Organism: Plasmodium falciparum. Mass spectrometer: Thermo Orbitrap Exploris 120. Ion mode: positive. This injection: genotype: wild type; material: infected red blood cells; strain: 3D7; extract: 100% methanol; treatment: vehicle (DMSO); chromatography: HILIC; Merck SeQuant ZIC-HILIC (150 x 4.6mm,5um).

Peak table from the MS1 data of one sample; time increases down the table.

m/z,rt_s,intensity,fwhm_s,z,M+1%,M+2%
658.747,841,4.9e5,7,-,-,-
704.972,841,4.6e5,5,-,-,-
651.053,841,3.7e5,7,-,-,-
475.873,841,3.6e5,25,-,-,-
708.472,841,2.8e5,6,-,-,-
714.977,842,2.6e6,15,-,-,-
285.241,842,2.2e6,115,2,39,-
89.071,842,1.6e6,54,-,-,-
713.308,842,7.6e5,15,2,83,-
659.902,842,6.9e5,12,-,-,-
658.515,842,3.7e5,7,-,-,-
265.886,842,3.7e5,8,-,-,-
857.068,842,3.4e5,23,-,-,-
399.145,842,3.2e5,24,-,-,-
952.744,842,3.2e5,17,-,-,-
660.133,842,3.1e5,16,-,-,-
469.339,842,2.6e5,73,-,-,-
243.170,842,2.6e5,39,-,-,-
453.377,842,2.5e5,33,-,-,-
171.113,843,1.2e6,80,-,-,-
713.726,843,1.1e6,6,-,-,-
715.144,843,1.0e6,9,-,-,-
471.354,843,9.6e5,112,-,-,-
682.521,843,8.3e5,76,-,-,-
372.249,843,5.4e5,127,-,-,-
952.411,843,5.3e5,16,-,-,-
715.227,843,4.8e5,11,-,-,-
679.473,843,4.2e5,75,-,-,-
855.767,843,2.8e5,17,-,-,-
598.418,843,2.5e5,44,-,-,-
299.220,843,2.4e5,40,-,-,-
713.475,844,1.3e6,11,-,-,-
453.327,844,8.1e5,58,-,-,-
659.748,844,6.7e5,6,-,-,-
659.594,844,4.6e5,7,-,-,-
227.170,844,3.5e5,20,-,-,-
679.481,844,2.4e5,21,-,-,-
462.349,845,8.6e5,50,-,-,-
857.470,845,7.2e5,16,-,-,-
705.139,845,6.9e5,6,-,-,-
769.334,845,4.6e5,13,-,-,-
856.068,845,3.5e5,13,-,-,-
180.105,845,2.9e5,55,-,-,-
252.049,845,2.8e5,7,-,-,-
650.975,845,2.4e5,11,-,-,-
75.502,846,2.5e6,7,-,-,-
72.081,846,1.3e6,73,-,-,-
779.974,846,8.6e5,16,-,-,-
340.270,846,5.4e5,41,2,60,-
122.081,846,4.2e5,31,-,-,-
778.609,846,3.3e5,20,-,-,-
857.871,846,2.9e5,10,-,-,-
769.515,846,2.4e5,15,-,-,-
74.096,847,2.2e6,50,-,-,-
712.141,847,2.8e5,6,-,-,-
144.927,847,2.7e5,13,-,-,-
483.313,847,2.3e5,11,-,-,-
857.570,848,7.9e5,23,-,-,-
526.372,848,3.1e5,40,2,71,-
952.633,848,2.4e5,7,-,-,-
453.370,848,3.8e5,76,-,-,-
202.078,849,1.7e6,44,-,-,-
952.855,849,3.3e5,16,-,-,-
769.242,849,2.6e5,16,-,-,-
857.169,850,2.8e5,6,-,-,-
342.265,850,2.6e5,16,-,-,-
282.840,850,2.5e5,8,-,-,-
160.901,851,5.6e5,12,-,-,-
780.156,851,3.1e5,6,-,-,-
331.254,851,3.1e5,18,-,-,-
229.182,852,3.1e5,28,-,-,-
413.289,853,9.3e5,44,-,-,-
697.542,853,5.6e5,48,1,34,-
412.797,853,4.0e5,27,-,-,-
227.168,853,3.8e5,56,-,-,-
167.089,853,2.9e5,65,-,-,-
566.428,853,2.7e5,29,-,-,-
298.814,854,4.7e5,15,-,-,-
227.183,854,3.8e5,16,-,-,-
75.502,855,2.5e6,14,-,-,-
713.475,855,8.2e5,7,-,-,-
340.246,855,7.6e5,21,-,-,-
453.323,855,7.4e5,108,-,-,-
614.421,855,7.0e5,51,-,-,-
178.144,855,4.7e5,166,-,-,-
371.265,855,4.2e5,103,-,-,-
679.550,855,3.8e5,14,-,-,-
195.123,855,3.6e5,63,-,-,-
340.775,855,3.2e5,14,-,-,-
453.316,859,3.1e5,31,-,-,-
340.249,859,4.4e5,11,2,54,-
659.825,859,4.2e5,6,-,-,-
131.121,859,2.7e5,5,-,-,-
710.054,859,2.3e5,9,-,-,-
778.335,860,2.7e5,6,-,-,-
88.076,861,1.3e6,124,-,-,-
225.132,861,4.1e5,139,-,-,-
129.102,861,4.0e5,29,-,-,-
360.236,861,3.2e5,34,2,51,-
713.392,861,2.6e5,7,-,-,-
132.115,861,2.4e5,14,-,-,-
759.306,862,3.3e5,6,-,-,-
637.357,864,3.5e5,41,-,-,-
478.742,864,2.6e5,21,-,-,-
79.831,864,2.6e5,28,-,-,-
472.321,865,9.7e5,34,-,-,-
79.719,865,7.1e5,35,-,-,-
439.221,865,4.2e5,27,-,-,-
131.121,865,2.6e5,13,-,-,-
107.090,865,2.5e5,22,-,-,-
316.786,867,5.0e5,33,-,-,-
368.243,867,2.4e5,16,-,-,-
876.569,867,2.4e5,27,-,-,-
776.613,868,2.8e5,27,1,41,-
118.086,869,2.4e6,4,-,-,-
96.928,869,8.5e5,22,-,-,-
676.657,869,4.1e5,26,-,-,-
412.193,869,3.7e5,28,-,-,-
651.373,869,3.6e5,27,-,-,-
576.700,869,3.0e5,26,-,-,-
878.568,869,2.5e5,24,-,-,-
276.832,869,2.4e5,35,-,-,-
738.658,870,2.4e5,25,-,-,-
314.788,870,1.3e6,34,-,-,-
426.209,870,5.1e5,29,-,-,-
372.752,870,2.5e5,22,-,-,-
476.744,871,4.3e5,32,-,-,-
493.297,872,1.1e6,27,1,28,-
214.647,872,6.4e5,11,2,24,-
232.842,872,6.2e5,35,-,-,-
425.205,873,2.5e6,27,-,-,-
370.754,873,5.1e5,32,-,-,-
243.981,874,4.8e5,31,-,-,-
638.701,874,4.7e5,28,-,-,-
414.744,874,4.5e5,28,-,-,-
376.788,875,3.6e5,34,-,-,-
714.475,875,2.7e5,10,-,-,-
179.128,876,1.2e6,4,-,-,-
72.081,877,1.1e6,16,-,-,-
491.801,877,5.2e5,28,-,-,-
266.135,877,3.9e5,26,-,-,-
205.155,877,3.5e5,16,-,-,-
229.652,878,2.8e5,9,-,-,-
678.655,878,2.5e5,29,-,-,-
472.823,879,5.5e5,32,-,-,-
411.189,880,1.6e6,38,-,-,-
360.241,880,3.4e5,14,-,-,-
640.699,881,2.5e5,30,-,-,-
243.158,881,3.2e5,10,-,-,-
118.086,882,2.7e6,4,-,-,-
185.128,882,2.0e6,11,2,22,-
779.610,883,3.3e5,13,-,-,-
714.643,883,3.1e5,8,-,-,-
180.105,883,3.1e5,23,-,-,-
358.247,883,2.9e5,10,-,-,-
75.502,884,1.7e6,24,-,-,-
232.040,887,2.7e5,29,-,-,-
714.894,887,2.4e5,5,-,-,-
118.123,888,1.1e6,10,-,-,-
298.814,888,3.3e5,19,-,-,-
72.081,889,1.1e6,8,-,-,-
74.096,892,2.5e6,5,-,-,-
222.112,892,6.1e5,148,-,-,-
340.273,892,4.8e5,39,2,47,-
227.183,892,2.9e5,55,-,-,-
679.550,892,2.6e5,31,1,44,-
347.122,892,3.2e5,12,-,-,-
309.166,893,8.6e5,22,1,14,-
277.158,894,2.6e5,20,-,-,-
168.086,894,2.4e5,62,-,-,-
72.081,895,1.3e6,19,-,-,-
113.107,895,7.2e5,59,1,9,-
461.139,895,5.5e5,9,-,-,-
340.246,895,5.1e5,16,2,46,-
146.165,895,4.2e5,56,-,-,-
74.096,896,2.7e6,6,-,-,-
118.123,896,1.9e6,19,-,-,-
351.250,896,1.3e6,25,2,38,-
72.044,896,1.1e6,42,-,-,-
326.049,896,9.1e5,11,-,-,-
117.139,896,7.1e5,134,-,-,-
90.055,896,4.6e5,193,-,-,-
149.128,896,3.9e5,119,-,-,-
180.105,896,3.9e5,13,-,-,-
188.176,896,3.4e5,68,-,-,-
227.168,896,3.3e5,27,-,-,-
725.573,897,6.7e5,45,-,-,-
537.138,897,2.4e5,9,-,-,-
340.248,898,2.4e5,8,-,-,-
175.144,900,1.8e6,9,1,7,-
702.497,900,9.5e5,35,1,24,-
600.405,900,5.8e5,154,-,-,-
340.273,900,3.7e5,25,-,-,-
724.570,901,1.8e6,44,-,-,-
298.187,902,9.9e5,8,1,18,-
475.873,902,3.3e5,19,-,-,-
252.163,903,1.7e6,9,2,20,-
475.326,903,2.6e6,37,-,-,-
701.494,903,2.3e6,25,-,-,-
189.154,903,4.5e5,4,-,-,-
